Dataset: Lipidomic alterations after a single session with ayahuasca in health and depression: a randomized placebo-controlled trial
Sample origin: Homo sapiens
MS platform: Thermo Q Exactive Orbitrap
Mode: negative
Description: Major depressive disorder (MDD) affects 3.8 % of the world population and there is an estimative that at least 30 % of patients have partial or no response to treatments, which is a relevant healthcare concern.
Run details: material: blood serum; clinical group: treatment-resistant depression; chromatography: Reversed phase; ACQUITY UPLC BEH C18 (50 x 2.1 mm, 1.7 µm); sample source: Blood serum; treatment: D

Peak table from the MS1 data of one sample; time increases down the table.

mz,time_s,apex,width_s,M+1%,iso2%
687.5718,694,3.1e5,28,-,-
441.0180,694,2.6e5,10,-,-
371.2803,694,2.4e5,14,-,-
397.1619,694,2.4e5,12,-,-
233.1029,694,2.2e5,4,-,-
424.3879,694,2.0e5,14,-,-
431.2647,694,1.6e5,8,-,-
477.2700,694,2.6e5,6,-,-
193.9619,694,2.0e5,9,-,-
217.0886,694,1.7e5,8,-,-
745.7805,695,3.8e5,8,67,-
413.2544,695,2.3e5,4,-,-
137.0608,695,2.2e5,7,-,-
561.2894,695,1.8e5,6,-,-
317.1242,695,1.5e5,5,-,-
643.5547,696,3.5e5,66,-,-
848.6549,696,2.7e5,12,-,-
365.2361,696,2.5e5,36,-,-
759.7962,697,3.8e5,7,-,-
473.2756,697,3.3e5,9,-,-
491.2483,697,3.1e5,22,-,-
271.1553,697,3.0e5,104,-,-
410.1631,697,2.5e5,6,-,-
387.2389,697,2.5e5,13,-,-
369.1913,697,2.3e5,6,-,-
170.9112,697,2.3e5,19,-,-
209.0672,697,2.1e5,9,-,-
395.1662,697,2.1e5,7,-,-
194.9886,697,2.0e5,7,-,-
254.9485,697,1.8e5,3,-,-
169.0506,697,1.6e5,6,-,-
341.1601,697,2.6e5,4,-,-
125.9948,697,2.6e5,34,-,-
187.0098,697,2.3e5,9,-,-
202.9969,697,1.8e5,9,-,-
419.2652,698,2.8e5,25,-,-
577.5921,698,2.8e5,9,-,-
351.2517,698,2.8e5,29,-,-
231.1237,698,2.6e5,18,-,-
320.1098,698,2.2e5,13,-,-
323.1262,698,2.0e5,4,-,-
188.0353,699,3.7e5,26,-,-
178.9781,699,2.2e5,6,-,-
396.1463,699,2.1e5,9,-,-
475.2908,699,2.1e5,8,-,-
377.1820,699,2.0e5,7,-,-
253.1433,699,2.9e5,32,-,-
476.9835,699,1.8e5,9,-,-
111.0452,699,1.8e5,11,-,-
457.9989,700,2.9e5,33,-,-
233.1029,700,2.6e5,17,-,-
341.1371,700,2.4e5,17,-,-
149.0607,700,1.8e5,22,-,-
375.1784,700,1.8e5,4,-,-
369.1277,701,2.8e5,21,-,-
227.0534,701,2.4e5,5,-,-
520.9706,701,2.4e5,5,-,-
801.8430,702,3.0e5,6,-,-
253.1074,702,3.0e5,65,-,-
319.1398,702,2.3e5,21,-,-
605.6234,702,2.1e5,5,-,-
217.0137,703,3.4e5,5,-,-
357.2283,703,3.2e5,48,-,-
301.0107,703,2.6e5,5,-,-
371.2803,703,2.5e5,11,-,-
187.0612,703,1.9e5,5,-,-
297.2074,703,1.6e5,6,-,-
473.2815,704,3.7e5,4,-,-
353.2699,704,2.5e5,10,-,-
203.0298,704,1.9e5,6,-,-
537.4890,704,1.7e5,6,-,-
151.0400,704,3.4e5,102,-,-
108.9964,704,2.7e5,19,-,-
427.3063,704,2.2e5,21,-,-
255.1604,705,2.7e5,46,-,-
387.2753,705,2.7e5,9,-,-
519.1490,705,2.6e5,11,-,-
396.1471,705,2.5e5,4,-,-
313.2748,705,2.4e5,9,-,-
543.2829,705,2.3e5,5,-,-
509.4209,705,1.9e5,6,-,-
429.2129,706,4.7e5,56,-,-
461.2394,706,4.4e5,49,-,-
394.1736,706,3.6e5,110,-,-
273.0983,706,3.3e5,12,-,-
627.0175,706,3.1e5,9,-,-
829.8736,706,2.7e5,5,-,-
321.1111,706,2.5e5,11,-,-
287.0447,706,2.4e5,6,-,-
419.2398,706,2.2e5,16,-,-
591.5721,706,2.0e5,8,-,-
438.1980,706,1.6e5,5,-,-
217.0137,707,3.6e5,10,-,-
489.1910,707,3.0e5,36,-,-
668.6023,707,2.7e5,29,-,-
135.0452,707,2.7e5,47,-,-
471.2594,707,2.6e5,14,-,-
843.8893,707,2.5e5,5,-,-
464.0156,707,2.4e5,3,-,-
410.1626,707,2.3e5,15,-,-
451.4520,707,2.3e5,7,-,-
371.2438,707,2.2e5,17,-,-
213.0770,707,2.1e5,6,-,-
352.9290,707,2.1e5,5,-,-
197.0442,707,1.6e5,6,-,-
155.1077,707,4.6e5,51,-,-
309.2050,707,3.9e5,121,-,-
362.9818,707,3.8e5,82,-,-
399.2027,707,3.7e5,60,-,-
443.2286,707,3.4e5,30,-,-
168.9141,707,3.2e5,62,-,-
171.0663,707,2.8e5,21,-,-
349.1420,707,2.7e5,21,-,-
255.0876,707,2.6e5,6,-,-
214.1086,707,2.6e5,21,-,-
194.9886,707,2.0e5,6,-,-
150.0018,707,2.0e5,11,-,-
353.3425,707,1.9e5,8,-,-
353.2156,707,1.8e5,6,-,-
419.2283,708,4.1e5,18,-,-
287.1865,708,4.0e5,92,-,-
327.1450,708,4.0e5,81,-,-
333.1919,708,3.7e5,97,-,-
338.2395,708,3.4e5,95,-,-
399.2746,708,2.7e5,9,-,-
459.2238,708,2.6e5,25,-,-
355.1759,708,2.6e5,20,-,-
467.3737,708,2.4e5,10,-,-
225.1497,708,1.9e5,9,-,-
113.0609,709,4.6e5,113,-,-
257.1760,709,3.2e5,68,-,-
477.2702,709,3.2e5,50,-,-
418.2155,709,2.8e5,37,-,-
633.6545,709,2.6e5,3,-,-
469.1576,709,2.5e5,9,-,-
214.1532,709,2.3e5,23,-,-
501.2703,709,2.8e5,28,-,-
131.0713,709,2.1e5,12,-,-
111.0451,709,1.9e5,6,-,-
285.1708,710,3.9e5,75,-,-
261.1344,710,3.4e5,87,-,-
447.2238,710,3.3e5,84,-,-
411.1791,710,3.1e5,20,-,-
141.0112,710,3.0e5,78,-,-
382.3409,710,2.6e5,54,-,-
545.2967,710,2.1e5,12,-,-
329.2332,711,3.7e5,81,-,-
397.3321,711,3.0e5,28,-,-
141.0225,711,2.8e5,5,-,-
369.1917,711,2.2e5,8,-,-
473.2390,712,3.8e5,65,-,-
200.1737,712,3.8e5,77,-,-
515.2848,712,2.4e5,26,-,-
457.2449,712,4.1e5,54,-,-
358.9619,712,3.0e5,68,-,-
216.9944,712,2.7e5,34,-,-
291.1450,712,2.5e5,6,-,-
457.9985,712,2.4e5,9,-,-
413.3270,712,2.3e5,7,-,-
391.2337,712,2.3e5,7,-,-
118.9183,712,1.9e5,6,-,-
153.0920,713,3.7e5,18,-,-
515.3224,713,2.5e5,9,-,-
523.2557,713,2.5e5,5,-,-
145.0870,713,2.0e5,11,-,-
321.1554,714,3.1e5,87,-,-
621.0011,714,3.0e5,70,-,-
329.1969,714,2.2e5,12,-,-
427.2338,714,1.9e5,8,-,-
429.2493,714,4.2e5,71,-,-
270.2522,714,4.0e5,67,-,-
345.1918,714,4.0e5,67,-,-
192.1394,714,3.6e5,89,-,-
419.2651,714,3.4e5,54,-,-
369.1276,714,2.9e5,14,-,-
377.1819,714,2.7e5,12,-,-
267.1237,714,2.7e5,32,-,-
394.2703,714,2.6e5,7,-,-
295.0952,714,2.5e5,19,-,-
478.2296,714,2.1e5,9,-,-
507.4780,715,4.2e5,67,-,-
303.1449,715,3.9e5,97,-,-
457.2807,715,3.6e5,92,-,-
305.1758,715,3.6e5,77,-,-
377.2180,715,2.8e5,42,-,-
687.5718,715,2.8e5,37,-,-
355.2126,715,2.4e5,13,-,-
425.3639,715,2.3e5,16,-,-
305.1606,716,4.6e5,76,-,-
405.2130,716,4.5e5,95,-,-
503.2861,716,4.1e5,92,-,-
391.1975,716,3.7e5,61,-,-
319.1762,716,3.7e5,70,-,-
531.3172,716,3.4e5,30,-,-
509.3530,716,3.3e5,37,-,-
487.2906,716,3.2e5,152,-,-
347.2075,716,2.9e5,42,-,-
359.2438,716,2.7e5,63,-,-
459.2960,716,2.3e5,9,-,-
270.2157,716,2.2e5,18,-,-
483.1731,716,2.2e5,6,-,-
112.0768,716,2.0e5,9,-,-
461.2757,717,3.5e5,74,-,-
197.0820,717,2.8e5,9,-,-
313.2747,717,2.5e5,27,-,-
195.1027,717,2.5e5,37,-,-
208.0155,717,2.5e5,16,-,-
433.2804,717,2.3e5,5,-,-
377.9666,717,2.2e5,11,-,-
436.1822,717,2.2e5,8,-,-
537.4883,717,2.0e5,5,-,-
317.1241,717,1.8e5,6,-,-
151.0764,717,1.8e5,6,-,-
489.2704,717,4.2e5,89,-,-
517.2653,717,3.3e5,9,-,-
211.0976,717,2.9e5,32,-,-
315.2539,717,2.6e5,69,-,-
369.2646,717,2.5e5,15,-,-
221.1546,717,2.1e5,6,-,-
257.2123,718,3.9e5,93,-,-
487.2546,718,3.7e5,39,-,-
216.9920,718,3.5e5,40,-,-
281.1743,718,3.0e5,35,-,-
159.1025,718,2.8e5,10,-,-
489.2335,718,2.2e5,7,-,-
489.1912,718,2.0e5,9,-,-
385.2961,718,1.8e5,6,-,-
229.1443,719,4.5e5,100,-,-
285.2708,719,4.4e5,86,-,-
408.1899,719,3.6e5,96,-,-
383.3167,719,3.1e5,57,-,-
198.1136,719,2.8e5,81,-,-
144.1110,719,2.4e5,26,-,-
431.1924,719,2.3e5,6,-,-
309.1532,719,2.2e5,9,-,-
433.2083,719,4.4e5,64,-,-
287.1138,719,4.0e5,106,-,-
172.1424,719,3.6e5,92,-,-
137.0608,719,2.5e5,35,-,-
353.3059,719,2.2e5,9,-,-
150.0018,719,2.2e5,8,-,-
126.9050,719,2.1e5,6,-,-
291.1450,719,2.0e5,6,-,-
403.2700,720,3.8e5,71,-,-
355.1762,720,3.0e5,15,-,-
409.3321,720,2.8e5,82,-,-
178.9782,720,2.5e5,7,-,-
329.1969,720,2.4e5,20,-,-
471.2595,720,2.2e5,10,-,-
313.1296,721,3.7e5,48,-,-
299.2228,721,3.7e5,51,-,-
327.2177,721,3.3e5,95,-,-
357.1558,721,3.2e5,55,-,-
343.1399,721,2.9e5,32,-,-
231.1237,721,2.8e5,59,-,-
325.1420,721,2.4e5,19,-,-
197.1182,721,2.4e5,6,-,-
339.1578,721,2.3e5,4,-,-
267.2330,721,2.2e5,9,-,-
337.1423,721,2.2e5,11,-,-
413.2543,721,2.1e5,14,-,-
371.2076,722,4.7e5,99,-,-
325.2008,722,3.9e5,74,-,-
380.1575,722,2.2e5,7,-,-
287.2229,722,2.1e5,9,-,-
389.2901,722,2.2e5,33,-,-
366.9936,722,2.0e5,6,-,-
131.0713,722,1.9e5,6,-,-
225.1496,722,1.8e5,9,-,-
311.2228,723,3.3e5,69,-,-
369.1281,723,2.3e5,4,-,-
233.1030,723,2.1e5,9,-,-
391.2339,723,2.0e5,4,-,-
447.2591,723,1.9e5,6,-,-
285.1346,724,4.5e5,87,-,-
417.2495,724,4.1e5,57,-,-
453.3951,724,3.8e5,92,-,-
271.1916,724,3.7e5,92,-,-
197.9631,724,3.4e5,35,-,-
475.2908,724,3.3e5,31,-,-
355.2854,724,3.0e5,91,-,-
561.3268,724,3.0e5,54,-,-
397.2237,724,2.7e5,6,-,-
287.9943,724,2.7e5,26,-,-
173.0041,724,2.6e5,9,-,-
365.2362,724,2.6e5,8,-,-
387.2749,724,2.4e5,16,-,-
343.2488,724,2.1e5,9,-,-
301.1293,724,4.2e5,91,-,-
217.0138,724,3.2e5,14,-,-
515.3225,724,2.7e5,10,-,-
321.1110,724,2.6e5,9,-,-
325.1647,725,2.6e5,12,-,-
341.2227,725,2.4e5,7,-,-
377.9667,725,1.9e5,6,-,-
435.2599,725,1.8e5,6,-,-
173.1182,726,4.1e5,105,-,-
379.1975,726,4.0e5,49,-,-
215.1652,726,3.9e5,95,-,-
197.0819,726,3.2e5,24,-,-
283.2281,726,3.1e5,97,-,-
214.1531,726,2.7e5,50,-,-
375.2388,727,4.5e5,46,-,-
459.3272,727,4.0e5,98,-,-
287.1501,727,4.0e5,116,-,-
445.2078,727,3.5e5,48,-,-
269.1761,727,3.3e5,110,-,-
425.3274,727,3.1e5,77,-,-
203.0927,727,2.7e5,19,-,-
436.1822,727,2.6e5,8,-,-
297.1705,727,2.4e5,18,-,-
313.2020,727,2.4e5,24,-,-
409.4049,727,2.9e5,70,-,-
320.1099,727,2.8e5,42,-,-
360.0167,727,2.8e5,7,-,-
423.4208,727,2.5e5,34,-,-
299.1134,727,2.1e5,12,-,-
151.0764,727,2.1e5,13,-,-
475.1743,727,1.9e5,7,-,-
341.2697,728,4.0e5,92,-,-
133.9917,728,3.3e5,110,-,-
483.1729,728,2.9e5,5,-,-
362.9816,728,2.8e5,6,-,-
211.0589,728,1.8e5,7,-,-
399.2387,729,3.8e5,88,-,-
199.1340,729,3.8e5,73,-,-
255.0876,729,3.5e5,16,-,-
371.2800,729,3.3e5,14,-,-
283.1184,729,3.0e5,81,-,-
297.1346,729,2.9e5,19,-,-
282.2521,729,2.8e5,39,-,-
425.1948,729,2.0e5,9,-,-
314.1685,729,2.0e5,12,-,-
467.2055,729,1.9e5,6,-,-
213.0154,730,3.7e5,62,-,-
487.2546,730,2.6e5,5,-,-
394.2703,730,2.4e5,6,-,-
236.1053,730,2.0e5,6,-,-
315.1810,730,4.5e5,93,-,-
385.1873,730,4.0e5,64,-,-
327.1906,730,3.7e5,75,-,-
343.2123,730,3.5e5,100,-,-
401.2542,730,3.4e5,61,-,-
367.1527,730,3.4e5,44,-,-
450.1981,730,3.0e5,84,-,-
509.3519,730,2.9e5,12,-,-
385.2595,730,2.9e5,60,-,-
125.0972,730,2.7e5,52,-,-
439.3791,730,2.6e5,14,-,-
280.9788,730,2.5e5,14,-,-
281.1744,730,2.4e5,22,-,-
295.1535,730,2.2e5,4,-,-
464.0154,730,2.2e5,7,-,-
427.2338,730,2.1e5,14,-,-
331.2127,730,2.0e5,12,-,-
170.9112,730,1.9e5,6,-,-
313.2385,731,4.6e5,76,-,-
211.1339,731,4.5e5,90,-,-
347.1712,731,4.4e5,96,-,-
311.2591,731,3.5e5,79,-,-
397.3320,731,3.0e5,60,-,-
108.9965,731,2.9e5,16,-,-
443.2284,731,2.6e5,37,-,-
615.3236,731,2.6e5,9,-,-
517.2647,731,2.2e5,14,-,-
353.3425,731,2.1e5,6,-,-
317.0368,731,1.8e5,13,-,-
159.1026,732,2.7e5,14,-,-
371.2437,732,2.1e5,13,-,-
457.9986,732,2.0e5,9,-,-
309.1736,732,3.9e5,97,-,-
241.1809,732,3.8e5,85,-,-
517.3013,732,3.6e5,107,-,-
160.9738,732,2.2e5,24,-,-
452.2136,732,2.2e5,13,-,-
367.2852,733,3.7e5,89,-,-
245.1394,733,3.2e5,99,-,-
139.0765,733,2.9e5,87,-,-
352.2128,733,2.8e5,47,-,-
159.9789,733,2.6e5,14,-,-
466.4345,733,2.4e5,11,-,-
391.2338,733,2.3e5,6,-,-
591.5716,733,1.9e5,9,-,-
361.2234,734,4.1e5,80,-,-
301.2020,734,3.6e5,104,-,-
387.2389,734,2.5e5,9,-,-
477.2348,734,1.6e5,6,-,-
297.1704,734,2.3e5,12,-,-
361.0423,734,2.3e5,14,-,-
267.2330,734,2.2e5,6,-,-
447.2711,734,2.1e5,14,-,-
266.1515,735,3.7e5,65,-,-
296.0655,735,3.3e5,99,-,-
487.2546,735,2.8e5,36,-,-
431.1916,735,2.7e5,22,-,-
341.2063,735,2.2e5,4,-,-
295.0954,736,3.7e5,71,-,-
169.0506,736,2.7e5,23,-,-
392.1563,736,2.5e5,11,-,-
214.1086,736,2.3e5,29,-,-
